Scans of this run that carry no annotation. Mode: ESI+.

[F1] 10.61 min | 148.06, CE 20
mz_values = np.array([84.05,85.05,102.06,130.05])
intensity_values = np.array([100.00,4.03,24.61,11.35])

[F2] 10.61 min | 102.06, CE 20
mz_values = np.array([84.05])
intensity_values = np.array([100.00])

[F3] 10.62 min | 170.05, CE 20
mz_values = np.array([83.06,95.06,96.07,97.08,109.08,124.09,125.10,170.10])
intensity_values = np.array([14.73,13.84,16.31,10.13,13.22,100.00,8.28,11.61])

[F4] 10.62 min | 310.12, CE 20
mz_values = np.array([69.04,84.05,85.03,87.03,97.03,102.06,106.05,114.06,130.05,142.05,148.07,161.07,162.08,180.07,192.07,208.07,226.08,246.10,256.09,273.11,274.10,292.11,293.11,294.11,310.12])
intensity_values = np.array([5.54,24.87,10.54,7.67,34.77,16.98,18.54,14.47,22.08,9.14,22.85,12.84,5.54,5.94,6.14,8.77,16.63,16.87,6.59,8.26,28.17,100.00,11.89,5.98,11.91])

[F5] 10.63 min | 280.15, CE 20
mz_values = np.array([72.08,73.03,84.05,84.08,85.03,87.03,87.06,97.03,114.10,118.09,127.04,130.06,130.09,133.07,143.06,148.07,150.10,161.07,198.12,199.12,216.13,234.14,244.12,260.12,262.13,263.14,280.15])
intensity_values = np.array([32.42,4.38,6.07,17.40,9.19,5.74,6.20,9.42,5.89,14.92,7.54,7.23,11.18,29.44,6.25,21.64,4.34,8.15,12.21,4.96,46.90,8.77,29.39,4.85,100.00,10.94,7.52])

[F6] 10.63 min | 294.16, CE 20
mz_values = np.array([84.05,86.10,102.06,130.05,148.07,149.07,230.14,258.14,276.15])
intensity_values = np.array([28.74,6.34,23.95,32.91,100.00,4.87,8.36,6.41,19.25])

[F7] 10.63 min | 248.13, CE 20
mz_values = np.array([74.06,84.05,130.05,147.08,170.05,246.21,248.13])
intensity_values = np.array([100.00,51.56,67.53,73.73,28.76,37.23,24.40])

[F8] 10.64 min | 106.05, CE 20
mz_values = np.array([70.03,88.04,106.05])
intensity_values = np.array([44.63,100.00,40.77])

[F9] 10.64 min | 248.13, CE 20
mz_values = np.array([74.06,84.05,119.09,130.06,147.08,170.05,231.10,246.21,248.13])
intensity_values = np.array([100.00,58.50,20.54,69.58,89.36,19.35,13.77,37.23,28.86])

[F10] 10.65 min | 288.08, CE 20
mz_values = np.array([85.03,106.05,126.03,168.04,270.07])
intensity_values = np.array([22.55,96.34,100.00,32.84,23.03])

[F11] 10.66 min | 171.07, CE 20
mz_values = np.array([83.06,96.07,97.08,109.08,124.09,125.10])
intensity_values = np.array([14.20,22.80,6.77,14.48,100.00,7.39])

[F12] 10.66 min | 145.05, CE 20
mz_values = np.array([84.05,102.06,130.05])
intensity_values = np.array([100.00,20.32,13.51])

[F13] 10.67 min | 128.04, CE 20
mz_values = np.array([68.03,70.07,71.06,84.05,85.05,88.09,113.09])
intensity_values = np.array([10.22,5.74,86.91,100.00,21.67,17.21,8.64])

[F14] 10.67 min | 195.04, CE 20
mz_values = np.array([73.03,105.01])
intensity_values = np.array([36.11,100.00])

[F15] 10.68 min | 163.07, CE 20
mz_values = np.array([85.03,103.04,120.09])
intensity_values = np.array([100.00,57.67,53.01])

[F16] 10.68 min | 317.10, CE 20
mz_values = np.array([170.05,212.10,315.24])
intensity_values = np.array([87.21,100.00,91.06])

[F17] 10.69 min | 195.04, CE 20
mz_values = np.array([73.03,77.01,105.00,107.00])
intensity_values = np.array([29.59,9.75,100.00,5.25])

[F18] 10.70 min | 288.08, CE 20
mz_values = np.array([85.03,97.03,106.05,126.03,138.03,168.04,252.06,270.07])
intensity_values = np.array([17.77,11.59,57.37,100.00,17.07,34.67,15.37,19.15])

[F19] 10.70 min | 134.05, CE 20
mz_values = np.array([70.03,74.03,87.06,88.04])
intensity_values = np.array([12.71,100.00,11.75,26.56])

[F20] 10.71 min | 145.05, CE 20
mz_values = np.array([84.05,102.06,130.05])
intensity_values = np.array([100.00,19.59,13.72])

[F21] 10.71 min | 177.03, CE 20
mz_values = np.array([70.07,88.04,113.08,118.09,134.05,159.08])
intensity_values = np.array([100.00,14.98,37.62,21.37,10.05,39.23])

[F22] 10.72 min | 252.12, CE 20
mz_values = np.array([84.05,90.06,97.03,102.06,143.06,148.07,170.09,188.10,216.09,234.10])
intensity_values = np.array([22.51,27.27,21.40,52.59,17.35,23.01,21.62,25.95,43.19,100.00])

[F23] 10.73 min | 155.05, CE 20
mz_values = np.array([110.08])
intensity_values = np.array([100.00])

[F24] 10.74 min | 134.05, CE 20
mz_values = np.array([70.03,74.03,88.04])
intensity_values = np.array([13.77,100.00,31.62])

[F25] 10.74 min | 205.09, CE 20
mz_values = np.array([76.04,84.05,85.03,130.05,142.06,188.06])
intensity_values = np.array([25.93,100.00,21.01,34.01,24.30,14.88])

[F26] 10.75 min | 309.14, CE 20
mz_values = np.array([69.04,84.05,85.03,87.03,97.03,102.06,109.03,114.06,126.06,127.04,130.06,142.06,148.07,161.07,208.07,225.09,226.08,246.10,273.11,274.10,291.13,292.11,293.11,294.11,309.13])
intensity_values = np.array([8.17,26.32,9.19,8.81,45.80,11.54,9.72,22.22,8.94,10.58,52.69,20.40,22.92,11.11,15.23,16.98,18.23,9.89,36.45,26.61,20.07,100.00,10.42,9.54,18.73])

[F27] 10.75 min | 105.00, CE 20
mz_values = np.array([104.11])
intensity_values = np.array([100.00])

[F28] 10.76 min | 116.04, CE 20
mz_values = np.array([70.07])
intensity_values = np.array([100.00])

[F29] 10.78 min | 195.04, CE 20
mz_values = np.array([73.03,77.01,105.00])
intensity_values = np.array([30.30,13.15,100.00])

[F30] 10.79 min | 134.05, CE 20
mz_values = np.array([70.03,74.03,88.04])
intensity_values = np.array([14.56,100.00,35.57])

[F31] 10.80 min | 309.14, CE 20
mz_values = np.array([84.05,97.03,114.06,130.05,142.05,178.01,208.07,225.09,273.11,274.09,291.12,292.11,309.14])
intensity_values = np.array([20.01,50.15,16.83,87.99,20.39,22.91,37.60,30.08,100.00,20.34,51.46,54.44,42.55])

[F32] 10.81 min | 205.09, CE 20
mz_values = np.array([84.05,85.03,130.06])
intensity_values = np.array([100.00,39.87,39.18])

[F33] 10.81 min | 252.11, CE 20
mz_values = np.array([90.06,102.06,216.09,234.10])
intensity_values = np.array([47.07,57.57,49.46,100.00])

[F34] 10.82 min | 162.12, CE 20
mz_values = np.array([162.12])
intensity_values = np.array([100.00])

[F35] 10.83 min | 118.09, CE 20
mz_values = np.array([118.09])
intensity_values = np.array([100.00])

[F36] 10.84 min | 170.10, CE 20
mz_values = np.array([81.05,83.06,96.07,109.08,124.09,125.09,170.10])
intensity_values = np.array([11.11,18.59,15.37,13.92,100.00,12.15,16.85])

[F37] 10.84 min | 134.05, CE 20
mz_values = np.array([70.03,74.03,88.04])
intensity_values = np.array([9.97,100.00,40.80])

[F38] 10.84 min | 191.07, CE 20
mz_values = np.array([74.03,76.04,88.04])
intensity_values = np.array([100.00,53.96,50.15])

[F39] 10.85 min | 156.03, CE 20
mz_values = np.array([110.08])
intensity_values = np.array([100.00])

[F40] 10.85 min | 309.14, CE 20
mz_values = np.array([81.04,84.05,97.03,130.05,142.05,208.06,225.09,256.09,273.11,291.12,292.11,309.13])
intensity_values = np.array([25.88,19.54,72.12,88.04,19.48,28.76,28.54,25.81,100.00,65.09,36.96,31.71])

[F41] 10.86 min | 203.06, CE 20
mz_values = np.array([84.05,85.03,101.01,119.02,137.03])
intensity_values = np.array([100.00,65.28,54.88,56.15,47.34])

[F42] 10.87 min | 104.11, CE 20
mz_values = np.array([104.11])
intensity_values = np.array([100.00])

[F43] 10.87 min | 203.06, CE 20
mz_values = np.array([84.05,85.03,101.01,119.02])
intensity_values = np.array([100.00,97.46,54.64,79.98])

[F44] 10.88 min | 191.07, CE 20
mz_values = np.array([70.03,74.03,145.07])
intensity_values = np.array([62.06,100.00,59.72])

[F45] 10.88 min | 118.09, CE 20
mz_values = np.array([118.09])
intensity_values = np.array([100.00])

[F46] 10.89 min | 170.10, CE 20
mz_values = np.array([83.06,96.07,109.08,124.09])
intensity_values = np.array([15.10,19.98,19.13,100.00])

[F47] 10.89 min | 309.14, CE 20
mz_values = np.array([84.05,97.03,130.06,208.07,225.09,273.11,291.12,292.11,309.14])
intensity_values = np.array([24.68,57.81,100.00,39.94,39.09,96.68,67.58,21.31,32.76])

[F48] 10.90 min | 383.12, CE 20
mz_values = np.array([203.06])
intensity_values = np.array([100.00])

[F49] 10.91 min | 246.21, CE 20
mz_values = np.array([88.08,246.21])
intensity_values = np.array([32.69,100.00])

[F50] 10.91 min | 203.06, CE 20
mz_values = np.array([84.05,85.03,119.02])
intensity_values = np.array([100.00,91.46,51.66])

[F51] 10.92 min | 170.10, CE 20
mz_values = np.array([83.06,96.07,97.08,109.08,124.09,170.10])
intensity_values = np.array([17.04,16.22,8.68,20.12,100.00,9.60])

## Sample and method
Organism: Homo sapiens
Acquired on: Bruker Impact II QqTOF
Study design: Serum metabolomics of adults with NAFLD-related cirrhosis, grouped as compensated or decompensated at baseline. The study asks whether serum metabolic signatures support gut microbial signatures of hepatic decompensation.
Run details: method: HILIC; SeQuant ZIC-pHILIC Column; Bruker Impact II QqTOF; material: serum; clinical group: compensated NAFLD-related cirrhosis; chromatography: HILIC; SeQuant ZIC-pHILIC Column
Study: Cirrhosis-related metabolomics study
